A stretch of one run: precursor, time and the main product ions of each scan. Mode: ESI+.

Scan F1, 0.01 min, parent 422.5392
x = 149.011; rel_int = 100
x = 131.000; rel_int = 63
x = 167.022; rel_int = 46
x = 393.973; rel_int = 14
x = 134.997; rel_int = 12
x = 119.002; rel_int = 10
x = 413.983; rel_int = 10

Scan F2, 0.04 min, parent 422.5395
x = 149.012; rel_int = 100
x = 131.001; rel_int = 87
x = 167.022; rel_int = 52
x = 98.974; rel_int = 21
x = 393.970; rel_int = 13

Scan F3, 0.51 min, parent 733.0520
x = 622.029; rel_int = 100
x = 377.014; rel_int = 57
x = 149.011; rel_int = 41
x = 167.021; rel_int = 31
x = 644.018; rel_int = 27
x = 131.001; rel_int = 25
x = 602.028; rel_int = 12
x = 623.037; rel_int = 11
x = 640.994; rel_int = 11
x = 115.037; rel_int = 10

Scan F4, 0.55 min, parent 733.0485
x = 622.030; rel_int = 100
x = 644.016; rel_int = 55
x = 377.021; rel_int = 49
x = 386.027; rel_int = 35
x = 167.023; rel_int = 34
x = 623.031; rel_int = 33
x = 131.000; rel_int = 31
x = 149.012; rel_int = 30

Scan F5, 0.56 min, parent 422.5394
x = 149.012; rel_int = 100
x = 131.001; rel_int = 93
x = 167.024; rel_int = 59
x = 112.989; rel_int = 17
x = 292.924; rel_int = 14
x = 415.974; rel_int = 12
x = 413.977; rel_int = 12

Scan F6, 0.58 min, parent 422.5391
x = 131.001; rel_int = 100
x = 149.012; rel_int = 91
x = 167.024; rel_int = 52
x = 86.974; rel_int = 19
x = 413.974; rel_int = 17
x = 331.957; rel_int = 15
x = 415.978; rel_int = 12

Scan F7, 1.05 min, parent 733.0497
x = 622.029; rel_int = 100
x = 149.011; rel_int = 37
x = 644.013; rel_int = 28
x = 131.001; rel_int = 27
x = 377.014; rel_int = 26
x = 623.038; rel_int = 14
x = 167.022; rel_int = 11
x = 386.030; rel_int = 8

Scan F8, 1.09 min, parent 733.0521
x = 622.030; rel_int = 100
x = 377.021; rel_int = 51
x = 131.002; rel_int = 45
x = 149.011; rel_int = 37
x = 623.036; rel_int = 31
x = 644.012; rel_int = 29
x = 167.023; rel_int = 24
x = 386.027; rel_int = 14
x = 602.025; rel_int = 10

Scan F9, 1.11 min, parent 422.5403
x = 149.012; rel_int = 100
x = 131.002; rel_int = 84
x = 167.022; rel_int = 49
x = 297.988; rel_int = 17
x = 98.973; rel_int = 15
x = 308.995; rel_int = 14
x = 393.972; rel_int = 14
x = 256.970; rel_int = 13

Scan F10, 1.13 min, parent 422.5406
x = 149.012; rel_int = 100
x = 131.001; rel_int = 84
x = 167.024; rel_int = 65
x = 393.975; rel_int = 23
x = 98.974; rel_int = 17
x = 185.035; rel_int = 14
x = 112.990; rel_int = 11
x = 118.999; rel_int = 10

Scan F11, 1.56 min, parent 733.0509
x = 622.031; rel_int = 100
x = 377.021; rel_int = 52
x = 149.012; rel_int = 42
x = 131.001; rel_int = 35
x = 644.011; rel_int = 35
x = 167.023; rel_int = 17
x = 623.029; rel_int = 14
x = 602.023; rel_int = 13
x = 112.992; rel_int = 9
x = 386.032; rel_int = 8

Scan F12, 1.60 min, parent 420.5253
x = 149.012; rel_int = 100
x = 131.002; rel_int = 99
x = 167.022; rel_int = 79
x = 112.989; rel_int = 29
x = 393.976; rel_int = 14
x = 100.992; rel_int = 14
x = 413.985; rel_int = 14

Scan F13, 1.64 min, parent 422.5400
x = 149.013; rel_int = 100
x = 131.001; rel_int = 94
x = 167.024; rel_int = 48
x = 98.973; rel_int = 17
x = 112.989; rel_int = 16
x = 393.975; rel_int = 16
x = 267.947; rel_int = 15
x = 331.948; rel_int = 12

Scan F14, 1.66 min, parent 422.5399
x = 149.012; rel_int = 100
x = 131.001; rel_int = 98
x = 167.023; rel_int = 43
x = 112.991; rel_int = 18
x = 185.032; rel_int = 18
x = 331.949; rel_int = 18
x = 150.016; rel_int = 14
x = 351.962; rel_int = 12
x = 86.976; rel_int = 10

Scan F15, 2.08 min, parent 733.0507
x = 622.030; rel_int = 100
x = 644.008; rel_int = 42
x = 377.016; rel_int = 35
x = 623.031; rel_int = 33
x = 149.013; rel_int = 27
x = 131.002; rel_int = 26
x = 167.023; rel_int = 22
x = 602.024; rel_int = 8

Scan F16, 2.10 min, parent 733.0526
x = 622.028; rel_int = 100
x = 377.019; rel_int = 35
x = 149.015; rel_int = 25
x = 131.002; rel_int = 23
x = 644.016; rel_int = 16
x = 623.031; rel_int = 15
x = 167.024; rel_int = 15
x = 386.024; rel_int = 10
x = 602.024; rel_int = 9
x = 397.037; rel_int = 6

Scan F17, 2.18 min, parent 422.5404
x = 149.012; rel_int = 100
x = 131.002; rel_int = 89
x = 140.069; rel_int = 64
x = 167.022; rel_int = 51
x = 163.038; rel_int = 27
x = 413.979; rel_int = 17
x = 280.982; rel_int = 13
x = 123.994; rel_int = 11
x = 189.008; rel_int = 11

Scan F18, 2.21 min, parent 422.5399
x = 149.013; rel_int = 100
x = 140.069; rel_int = 58
x = 131.002; rel_int = 55
x = 167.024; rel_int = 41
x = 98.976; rel_int = 18
x = 331.953; rel_int = 14
x = 185.036; rel_int = 12
x = 112.991; rel_int = 12
x = 163.040; rel_int = 12
x = 377.019; rel_int = 10

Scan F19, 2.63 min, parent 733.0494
x = 622.026; rel_int = 100
x = 377.017; rel_int = 39
x = 149.013; rel_int = 32
x = 131.001; rel_int = 27
x = 623.032; rel_int = 22
x = 644.014; rel_int = 17
x = 167.022; rel_int = 16
x = 386.022; rel_int = 13
x = 602.019; rel_int = 10
x = 376.445; rel_int = 9
x = 168.025; rel_int = 7

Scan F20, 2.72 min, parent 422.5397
x = 149.012; rel_int = 100
x = 131.001; rel_int = 80
x = 167.023; rel_int = 59
x = 112.992; rel_int = 20
x = 393.975; rel_int = 12
x = 150.018; rel_int = 9
x = 153.007; rel_int = 9
x = 98.975; rel_int = 9
x = 291.937; rel_int = 8
x = 413.968; rel_int = 8
x = 328.001; rel_int = 7
x = 373.961; rel_int = 7
x = 58.960; rel_int = 6
x = 151.010; rel_int = 6

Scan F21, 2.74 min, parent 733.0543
x = 622.031; rel_int = 100
x = 149.013; rel_int = 39
x = 377.017; rel_int = 32
x = 131.002; rel_int = 30
x = 167.023; rel_int = 21
x = 602.020; rel_int = 15
x = 623.024; rel_int = 15
x = 644.015; rel_int = 12
x = 386.019; rel_int = 7
x = 397.025; rel_int = 7
x = 115.035; rel_int = 6
x = 223.050; rel_int = 6

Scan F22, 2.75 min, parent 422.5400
x = 131.001; rel_int = 100
x = 149.011; rel_int = 88
x = 167.023; rel_int = 64
x = 98.975; rel_int = 18
x = 393.972; rel_int = 14
x = 112.991; rel_int = 12
x = 415.969; rel_int = 8
x = 413.978; rel_int = 8
x = 100.993; rel_int = 8
x = 309.950; rel_int = 7
x = 289.941; rel_int = 7
x = 307.995; rel_int = 7

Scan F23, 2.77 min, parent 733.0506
x = 622.029; rel_int = 100
x = 149.013; rel_int = 51
x = 377.017; rel_int = 35
x = 167.023; rel_int = 21
x = 644.010; rel_int = 19
x = 131.002; rel_int = 19
x = 386.023; rel_int = 15
x = 623.026; rel_int = 12
x = 540.016; rel_int = 8
x = 641.028; rel_int = 7
x = 621.954; rel_int = 7

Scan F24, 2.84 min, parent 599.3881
x = 599.389; rel_int = 100
x = 216.124; rel_int = 55
x = 184.170; rel_int = 51
x = 298.200; rel_int = 36
x = 385.270; rel_int = 17
x = 499.302; rel_int = 15
x = 123.116; rel_int = 14
x = 302.196; rel_int = 10
x = 185.172; rel_int = 10
x = 285.185; rel_int = 9
x = 242.138; rel_int = 8
x = 159.066; rel_int = 7
x = 500.305; rel_int = 7
x = 299.208; rel_int = 6

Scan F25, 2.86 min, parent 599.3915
x = 216.124; rel_int = 100
x = 599.390; rel_int = 94
x = 184.168; rel_int = 55
x = 298.204; rel_int = 29
x = 499.301; rel_int = 23
x = 385.271; rel_int = 17
x = 123.118; rel_int = 14
x = 159.066; rel_int = 11
x = 202.106; rel_int = 10
x = 302.198; rel_int = 10
x = 285.181; rel_int = 9
x = 217.121; rel_int = 7
x = 386.281; rel_int = 7
x = 245.149; rel_int = 6

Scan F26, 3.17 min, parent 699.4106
x = 699.406; rel_int = 100
x = 202.108; rel_int = 76
x = 216.124; rel_int = 65
x = 485.284; rel_int = 25
x = 284.185; rel_int = 16
x = 123.117; rel_int = 15
x = 285.182; rel_int = 15
x = 298.202; rel_int = 14
x = 217.126; rel_int = 9
x = 416.223; rel_int = 8
x = 228.122; rel_int = 8
x = 499.304; rel_int = 8
x = 159.066; rel_int = 6
x = 486.285; rel_int = 5

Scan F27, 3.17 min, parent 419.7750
x = 149.013; rel_int = 100
x = 131.002; rel_int = 70
x = 167.022; rel_int = 41
x = 202.107; rel_int = 26
x = 123.117; rel_int = 18
x = 140.146; rel_int = 13
x = 144.046; rel_int = 12
x = 98.973; rel_int = 12
x = 112.991; rel_int = 11
x = 116.985; rel_int = 10

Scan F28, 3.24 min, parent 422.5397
x = 131.001; rel_int = 100
x = 149.012; rel_int = 98
x = 167.023; rel_int = 48
x = 393.966; rel_int = 14
x = 331.952; rel_int = 12
x = 269.937; rel_int = 11
x = 100.991; rel_int = 9
x = 185.035; rel_int = 8
x = 413.975; rel_int = 8
x = 237.028; rel_int = 8
x = 351.951; rel_int = 8
x = 98.975; rel_int = 7
x = 289.946; rel_int = 7

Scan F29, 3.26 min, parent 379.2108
x = 143.094; rel_int = 100
x = 202.108; rel_int = 69
x = 216.123; rel_int = 53
x = 159.065; rel_int = 34
x = 145.049; rel_int = 33
x = 123.116; rel_int = 27
x = 250.155; rel_int = 18
x = 245.148; rel_int = 14
x = 324.218; rel_int = 14
x = 102.091; rel_int = 12
x = 149.012; rel_int = 11
x = 115.037; rel_int = 10
x = 156.100; rel_int = 10
x = 99.043; rel_int = 9

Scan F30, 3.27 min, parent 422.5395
x = 149.012; rel_int = 100
x = 131.002; rel_int = 90
x = 167.023; rel_int = 46
x = 112.989; rel_int = 15
x = 393.969; rel_int = 11
x = 98.975; rel_int = 10
x = 415.978; rel_int = 9
x = 373.966; rel_int = 8
x = 319.000; rel_int = 7
x = 134.993; rel_int = 7
x = 353.954; rel_int = 7
x = 351.956; rel_int = 7
x = 292.920; rel_int = 6
x = 116.987; rel_int = 6

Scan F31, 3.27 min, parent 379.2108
x = 260.114; rel_int = 100
x = 202.107; rel_int = 89
x = 216.123; rel_int = 64
x = 123.116; rel_int = 51
x = 203.055; rel_int = 47
x = 145.050; rel_int = 38
x = 159.067; rel_int = 36
x = 99.043; rel_int = 34
x = 115.038; rel_int = 26
x = 143.095; rel_int = 26
x = 102.091; rel_int = 21
x = 272.152; rel_int = 15
x = 81.068; rel_int = 15
x = 261.119; rel_int = 13

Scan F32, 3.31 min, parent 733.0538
x = 622.028; rel_int = 100
x = 149.011; rel_int = 38
x = 377.019; rel_int = 33
x = 131.001; rel_int = 24
x = 167.023; rel_int = 20
x = 623.036; rel_int = 18
x = 644.007; rel_int = 14
x = 602.020; rel_int = 9
x = 397.035; rel_int = 8
x = 603.036; rel_int = 8
x = 112.988; rel_int = 7
x = 115.035; rel_int = 7
x = 386.016; rel_int = 7

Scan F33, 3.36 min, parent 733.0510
x = 622.028; rel_int = 100
x = 377.018; rel_int = 41
x = 149.014; rel_int = 31
x = 131.000; rel_int = 29
x = 644.008; rel_int = 24
x = 623.043; rel_int = 11
x = 602.024; rel_int = 8
x = 167.022; rel_int = 8
x = 640.999; rel_int = 6
x = 397.032; rel_int = 6
x = 376.462; rel_int = 5
x = 223.051; rel_int = 5
x = 386.023; rel_int = 5

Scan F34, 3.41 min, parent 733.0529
x = 622.029; rel_int = 100
x = 149.011; rel_int = 37
x = 377.016; rel_int = 27
x = 131.000; rel_int = 24
x = 644.015; rel_int = 18
x = 167.024; rel_int = 14
x = 623.034; rel_int = 11
x = 386.021; rel_int = 11
x = 397.027; rel_int = 7
x = 602.024; rel_int = 7
x = 387.032; rel_int = 4

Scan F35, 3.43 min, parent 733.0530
x = 622.027; rel_int = 100
x = 149.012; rel_int = 57
x = 377.018; rel_int = 39
x = 131.001; rel_int = 30
x = 167.022; rel_int = 24
x = 602.024; rel_int = 19
x = 623.031; rel_int = 18
x = 644.014; rel_int = 17
x = 621.970; rel_int = 8
x = 386.024; rel_int = 5

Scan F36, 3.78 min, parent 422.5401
x = 149.012; rel_int = 100
x = 131.001; rel_int = 90
x = 167.022; rel_int = 46
x = 112.990; rel_int = 12
x = 223.047; rel_int = 11
x = 413.974; rel_int = 10
x = 393.967; rel_int = 10
x = 415.973; rel_int = 7
x = 331.953; rel_int = 7
x = 166.983; rel_int = 5
x = 202.108; rel_int = 5
x = 420.111; rel_int = 5
x = 82.978; rel_int = 5

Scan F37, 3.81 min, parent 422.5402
x = 149.013; rel_int = 100
x = 131.002; rel_int = 79
x = 167.022; rel_int = 40
x = 393.971; rel_int = 15
x = 123.117; rel_int = 12
x = 98.974; rel_int = 12
x = 112.991; rel_int = 10
x = 202.108; rel_int = 10
x = 145.051; rel_int = 8
x = 351.964; rel_int = 7
x = 331.954; rel_int = 7
x = 132.006; rel_int = 7
x = 116.984; rel_int = 6
x = 223.048; rel_int = 6

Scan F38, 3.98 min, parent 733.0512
x = 622.029; rel_int = 100
x = 149.012; rel_int = 45
x = 644.008; rel_int = 37
x = 377.017; rel_int = 36
x = 602.026; rel_int = 25
x = 131.000; rel_int = 18
x = 167.022; rel_int = 18
x = 623.031; rel_int = 15
x = 376.754; rel_int = 13
x = 112.990; rel_int = 11
x = 397.035; rel_int = 9

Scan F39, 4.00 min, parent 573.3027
x = 202.107; rel_int = 100
x = 573.296; rel_int = 21
x = 123.117; rel_int = 13
x = 203.113; rel_int = 11
x = 145.050; rel_int = 11
x = 228.121; rel_int = 8
x = 151.010; rel_int = 4
x = 169.019; rel_int = 4
x = 162.076; rel_int = 4
x = 125.098; rel_int = 4
x = 131.003; rel_int = 3

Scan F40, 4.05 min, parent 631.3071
x = 373.196; rel_int = 100
x = 631.307; rel_int = 39
x = 202.110; rel_int = 36
x = 123.116; rel_int = 28
x = 326.198; rel_int = 24
x = 125.095; rel_int = 20
x = 374.201; rel_int = 18
x = 399.216; rel_int = 8
x = 145.050; rel_int = 6
x = 81.067; rel_int = 5
x = 333.165; rel_int = 5
x = 299.148; rel_int = 5
x = 159.026; rel_int = 4

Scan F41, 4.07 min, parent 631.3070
x = 260.114; rel_int = 100
x = 631.308; rel_int = 25
x = 203.056; rel_int = 12
x = 373.198; rel_int = 12
x = 261.116; rel_int = 11
x = 123.116; rel_int = 8
x = 286.127; rel_int = 5
x = 220.080; rel_int = 5
x = 125.094; rel_int = 5
x = 202.107; rel_int = 3

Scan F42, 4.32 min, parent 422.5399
x = 131.001; rel_int = 100
x = 149.012; rel_int = 92
x = 167.022; rel_int = 64
x = 112.990; rel_int = 16
x = 98.975; rel_int = 15
x = 393.975; rel_int = 15
x = 100.991; rel_int = 12
x = 415.974; rel_int = 10
x = 289.941; rel_int = 8
x = 413.975; rel_int = 8
x = 116.987; rel_int = 8
x = 134.997; rel_int = 7
x = 168.025; rel_int = 7

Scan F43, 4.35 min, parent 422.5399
x = 131.002; rel_int = 100
x = 149.012; rel_int = 96
x = 167.022; rel_int = 43
x = 98.975; rel_int = 12
x = 393.979; rel_int = 12
x = 112.989; rel_int = 10
x = 413.971; rel_int = 8
x = 119.000; rel_int = 8
x = 373.965; rel_int = 7
x = 415.975; rel_int = 7
x = 100.991; rel_int = 7
x = 203.058; rel_int = 6
x = 331.950; rel_int = 6
x = 339.008; rel_int = 6

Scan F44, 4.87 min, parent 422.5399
x = 149.013; rel_int = 100
x = 131.001; rel_int = 70
x = 167.022; rel_int = 35
x = 373.965; rel_int = 9
x = 112.989; rel_int = 9
x = 331.951; rel_int = 9
x = 98.976; rel_int = 8
x = 413.967; rel_int = 7
x = 168.026; rel_int = 6
x = 116.983; rel_int = 6
x = 393.974; rel_int = 6

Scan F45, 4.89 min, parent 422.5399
x = 149.012; rel_int = 100
x = 131.002; rel_int = 81
x = 167.023; rel_int = 41
x = 112.990; rel_int = 15
x = 393.972; rel_int = 13
x = 98.972; rel_int = 9
x = 331.954; rel_int = 9
x = 351.960; rel_int = 7
x = 413.982; rel_int = 7
x = 130.979; rel_int = 6
x = 245.945; rel_int = 6

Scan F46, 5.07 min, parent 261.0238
x = 149.013; rel_int = 100
x = 131.002; rel_int = 91
x = 167.023; rel_int = 35
x = 202.999; rel_int = 11
x = 184.989; rel_int = 9
x = 112.992; rel_int = 7
x = 205.000; rel_int = 7
x = 116.986; rel_int = 5
x = 185.034; rel_int = 5
x = 166.979; rel_int = 5

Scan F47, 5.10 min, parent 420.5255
x = 149.013; rel_int = 100
x = 131.002; rel_int = 78
x = 167.022; rel_int = 49
x = 112.991; rel_int = 12
x = 98.975; rel_int = 11
x = 201.005; rel_int = 9
x = 133.065; rel_int = 9
x = 119.000; rel_int = 8
x = 116.984; rel_int = 7
x = 311.949; rel_int = 7
x = 413.979; rel_int = 7

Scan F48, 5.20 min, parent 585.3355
x = 216.123; rel_int = 100
x = 585.337; rel_int = 30
x = 123.117; rel_int = 25
x = 371.218; rel_int = 21
x = 217.128; rel_int = 20
x = 159.064; rel_int = 17
x = 242.139; rel_int = 11
x = 558.018; rel_int = 10
x = 176.093; rel_int = 6
x = 372.219; rel_int = 6
x = 149.012; rel_int = 5
x = 102.092; rel_int = 5
x = 324.222; rel_int = 4
x = 84.080; rel_int = 4

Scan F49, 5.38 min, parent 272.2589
x = 254.250; rel_int = 100
x = 100.074; rel_int = 20
x = 272.258; rel_int = 19
x = 255.252; rel_int = 12
x = 86.059; rel_int = 10
x = 256.260; rel_int = 9
x = 149.013; rel_int = 7
x = 106.086; rel_int = 5
x = 88.074; rel_int = 4

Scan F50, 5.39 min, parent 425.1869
x = 149.012; rel_int = 100
x = 131.001; rel_int = 82
x = 167.021; rel_int = 45
x = 98.972; rel_int = 13
x = 112.992; rel_int = 11
x = 413.978; rel_int = 9
x = 377.021; rel_int = 8
x = 393.966; rel_int = 7
x = 138.989; rel_int = 7
x = 325.166; rel_int = 7
x = 119.002; rel_int = 7
x = 307.158; rel_int = 7
x = 425.187; rel_int = 6
x = 134.997; rel_int = 6

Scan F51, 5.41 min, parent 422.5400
x = 149.012; rel_int = 100
x = 131.002; rel_int = 81
x = 167.023; rel_int = 64
x = 413.974; rel_int = 16
x = 393.972; rel_int = 12
x = 377.016; rel_int = 11
x = 169.019; rel_int = 9
x = 116.986; rel_int = 8
x = 132.007; rel_int = 8
x = 134.997; rel_int = 7
x = 98.975; rel_int = 7
x = 202.103; rel_int = 7

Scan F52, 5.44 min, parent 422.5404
x = 149.013; rel_int = 100
x = 131.001; rel_int = 87
x = 167.022; rel_int = 52
x = 98.973; rel_int = 15
x = 291.947; rel_int = 9
x = 208.014; rel_int = 7
x = 413.973; rel_int = 7
x = 185.032; rel_int = 7
x = 393.968; rel_int = 7
x = 415.969; rel_int = 7

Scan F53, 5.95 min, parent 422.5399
x = 149.012; rel_int = 100
x = 131.001; rel_int = 75
x = 167.022; rel_int = 44
x = 98.975; rel_int = 14
x = 112.988; rel_int = 10
x = 289.941; rel_int = 9
x = 134.996; rel_int = 8
x = 393.967; rel_int = 7

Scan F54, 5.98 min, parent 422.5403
x = 149.011; rel_int = 100
x = 131.001; rel_int = 72
x = 167.023; rel_int = 42
x = 413.977; rel_int = 15
x = 393.967; rel_int = 13
x = 98.974; rel_int = 10
x = 116.983; rel_int = 10
x = 134.994; rel_int = 9
x = 112.990; rel_int = 9
x = 100.990; rel_int = 8
x = 373.966; rel_int = 7
x = 415.970; rel_int = 7
x = 223.048; rel_int = 6
x = 247.941; rel_int = 6

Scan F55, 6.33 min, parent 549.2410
x = 475.204; rel_int = 100
x = 493.214; rel_int = 35
x = 476.208; rel_int = 17
x = 371.165; rel_int = 13
x = 457.192; rel_int = 13
x = 477.206; rel_int = 11
x = 419.174; rel_int = 11
x = 437.189; rel_int = 9
x = 494.223; rel_int = 7
x = 167.024; rel_int = 5

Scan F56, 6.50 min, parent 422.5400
x = 149.011; rel_int = 100
x = 131.002; rel_int = 66
x = 167.022; rel_int = 34
x = 393.971; rel_int = 11
x = 134.996; rel_int = 8

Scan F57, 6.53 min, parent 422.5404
x = 149.012; rel_int = 100
x = 131.001; rel_int = 75
x = 167.023; rel_int = 40
x = 98.974; rel_int = 9

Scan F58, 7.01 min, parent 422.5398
x = 149.013; rel_int = 100
x = 131.000; rel_int = 60
x = 167.022; rel_int = 55
x = 413.972; rel_int = 19
x = 98.973; rel_int = 17
x = 393.974; rel_int = 16
x = 134.993; rel_int = 11

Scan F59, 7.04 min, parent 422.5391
x = 131.002; rel_int = 100
x = 149.012; rel_int = 98
x = 167.024; rel_int = 42
x = 351.962; rel_int = 15
x = 291.940; rel_int = 13
x = 413.978; rel_int = 13
x = 393.972; rel_int = 13

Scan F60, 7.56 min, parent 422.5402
x = 149.012; rel_int = 100
x = 167.023; rel_int = 60
x = 131.000; rel_int = 56
x = 297.485; rel_int = 25
x = 307.496; rel_int = 24
x = 327.505; rel_int = 14

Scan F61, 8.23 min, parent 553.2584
x = 553.257; rel_int = 100
x = 550.630; rel_int = 20
x = 551.629; rel_int = 7
x = 135.002; rel_int = 5
x = 419.188; rel_int = 5

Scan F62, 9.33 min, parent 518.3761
x = 361.194; rel_int = 100
x = 417.255; rel_int = 51
x = 473.319; rel_int = 22
x = 305.131; rel_int = 22
x = 362.197; rel_int = 22
x = 418.262; rel_int = 14
x = 474.322; rel_int = 10
x = 203.051; rel_int = 6
x = 249.066; rel_int = 5
x = 363.199; rel_int = 4
x = 306.133; rel_int = 3

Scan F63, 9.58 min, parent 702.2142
x = 355.069; rel_int = 100
x = 299.062; rel_int = 52
x = 223.066; rel_int = 48
x = 359.030; rel_int = 37
x = 371.103; rel_int = 33
x = 285.013; rel_int = 32
x = 356.070; rel_int = 26
x = 429.090; rel_int = 23
x = 357.069; rel_int = 20
x = 224.066; rel_int = 17
x = 225.046; rel_int = 17
x = 297.081; rel_int = 15
x = 203.055; rel_int = 15
x = 300.065; rel_int = 13

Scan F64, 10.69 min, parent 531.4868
x = 531.487; rel_int = 100
x = 203.054; rel_int = 7
x = 426.794; rel_int = 4
x = 424.800; rel_int = 3
x = 381.800; rel_int = 3
x = 379.802; rel_int = 3
x = 365.113; rel_int = 3
x = 529.425; rel_int = 3
x = 529.358; rel_int = 3
x = 529.403; rel_int = 2
x = 336.801; rel_int = 2
x = 371.157; rel_int = 2

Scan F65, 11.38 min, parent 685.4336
x = 685.436; rel_int = 100
x = 135.002; rel_int = 2
x = 132.989; rel_int = 2
x = 184.978; rel_int = 2
x = 179.027; rel_int = 1
x = 609.394; rel_int = 1

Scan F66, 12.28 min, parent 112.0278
x = 90.947; rel_int = 100
x = 99.946; rel_int = 82
x = 97.010; rel_int = 51
x = 72.936; rel_int = 50
x = 108.958; rel_int = 47
x = 101.948; rel_int = 34
x = 57.935; rel_int = 31
x = 88.004; rel_int = 27
x = 59.928; rel_int = 25
x = 74.937; rel_int = 24
x = 103.942; rel_int = 22
x = 102.954; rel_int = 21
x = 80.000; rel_int = 18
x = 84.015; rel_int = 17

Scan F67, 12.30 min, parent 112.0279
x = 99.948; rel_int = 100
x = 90.946; rel_int = 98
x = 72.935; rel_int = 76
x = 97.011; rel_int = 48
x = 106.014; rel_int = 46
x = 93.019; rel_int = 39
x = 101.947; rel_int = 36
x = 108.957; rel_int = 33
x = 59.929; rel_int = 32
x = 98.006; rel_int = 26
x = 57.933; rel_int = 24
x = 88.002; rel_int = 20
x = 87.004; rel_int = 19

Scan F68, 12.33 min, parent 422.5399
x = 131.002; rel_int = 100
x = 149.013; rel_int = 64
x = 167.022; rel_int = 52
x = 116.984; rel_int = 13
x = 267.952; rel_int = 9
x = 248.933; rel_int = 8
x = 272.960; rel_int = 8
x = 100.990; rel_int = 8
x = 112.990; rel_int = 8
x = 289.945; rel_int = 7
x = 172.030; rel_int = 7
x = 98.974; rel_int = 6
x = 262.975; rel_int = 6
x = 413.973; rel_int = 6

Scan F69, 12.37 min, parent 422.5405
x = 149.012; rel_int = 100
x = 131.001; rel_int = 97
x = 167.023; rel_int = 50
x = 112.991; rel_int = 23
x = 98.974; rel_int = 18
x = 393.971; rel_int = 18
x = 297.992; rel_int = 16
x = 318.002; rel_int = 13
x = 247.911; rel_int = 11
x = 265.918; rel_int = 10
x = 86.977; rel_int = 9
x = 82.977; rel_int = 9
x = 134.994; rel_int = 8
x = 264.918; rel_int = 8

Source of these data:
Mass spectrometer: maXis
Method: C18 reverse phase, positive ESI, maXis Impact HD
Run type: blank
Project: GFOP - Food - Plate1-26;28
